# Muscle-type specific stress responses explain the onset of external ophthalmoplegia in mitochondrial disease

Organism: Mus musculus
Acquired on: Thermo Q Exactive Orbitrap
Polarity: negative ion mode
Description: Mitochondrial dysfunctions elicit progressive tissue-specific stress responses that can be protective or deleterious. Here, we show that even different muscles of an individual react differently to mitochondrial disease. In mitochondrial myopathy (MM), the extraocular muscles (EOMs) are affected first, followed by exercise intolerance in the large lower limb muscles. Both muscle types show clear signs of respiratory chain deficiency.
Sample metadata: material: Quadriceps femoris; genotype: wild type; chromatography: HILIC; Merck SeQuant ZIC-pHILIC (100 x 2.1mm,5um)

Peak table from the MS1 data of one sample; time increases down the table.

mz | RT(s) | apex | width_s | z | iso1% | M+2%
129.020 | 464 | 4.4e5 | 6 | - | - | -
420.800 | 464 | 3.2e5 | 5 | - | - | -
237.125 | 466 | 3.3e5 | 6 | - | - | -
143.108 | 467 | 3.2e5 | 13 | - | - | -
175.072 | 467 | 2.7e5 | 7 | - | - | -
121.041 | 468 | 1.0e6 | 75 | - | - | -
71.014 | 468 | 9.1e5 | 28 | - | - | -
101.025 | 468 | 2.7e5 | 13 | - | - | -
128.035 | 469 | 3.7e5 | 52 | - | - | -
228.975 | 469 | 3.4e5 | 9 | - | - | -
171.066 | 469 | 2.9e5 | 7 | - | - | -
61.006 | 470 | 5.1e6 | 8 | - | - | -
115.004 | 470 | 3.0e6 | 19 | - | - | -
188.982 | 470 | 1.5e6 | 12 | - | - | -
250.982 | 470 | 1.0e6 | 11 | - | - | -
173.008 | 470 | 4.7e5 | 12 | - | - | -
150.018 | 470 | 3.9e5 | 11 | - | - | -
280.034 | 471 | 2.9e5 | 13 | - | - | -
139.976 | 473 | 7.9e6 | 14 | - | - | -
242.078 | 473 | 1.7e6 | 13 | - | - | -
326.894 | 473 | 4.1e5 | 11 | - | - | -
227.202 | 473 | 3.5e5 | 90 | - | - | -
152.996 | 474 | 1.1e6 | 12 | - | - | -
244.948 | 474 | 6.4e5 | 12 | - | - | -
288.938 | 474 | 4.3e5 | 6 | - | - | -
161.958 | 475 | 2.4e5 | 11 | - | - | -
119.002 | 476 | 6.2e5 | 22 | - | - | -
103.041 | 476 | 3.7e5 | 13 | - | - | -
196.029 | 476 | 3.4e5 | 11 | - | - | -
135.066 | 476 | 3.1e5 | 9 | - | - | -
358.799 | 476 | 2.8e5 | 28 | - | - | -
60.010 | 477 | 1.0e6 | 8 | - | - | -
62.013 | 477 | 4.7e5 | 142 | - | - | -
116.072 | 478 | 3.6e6 | 5 | - | - | -
187.098 | 478 | 6.7e5 | 16 | - | - | -
102.056 | 478 | 3.6e5 | 20 | - | - | -
60.990 | 482 | 2.4e6 | 12 | - | - | -
243.062 | 482 | 6.3e5 | 13 | - | - | -
60.021 | 482 | 4.5e5 | 11 | - | - | -
60.955 | 482 | 4.2e5 | 46 | - | - | -
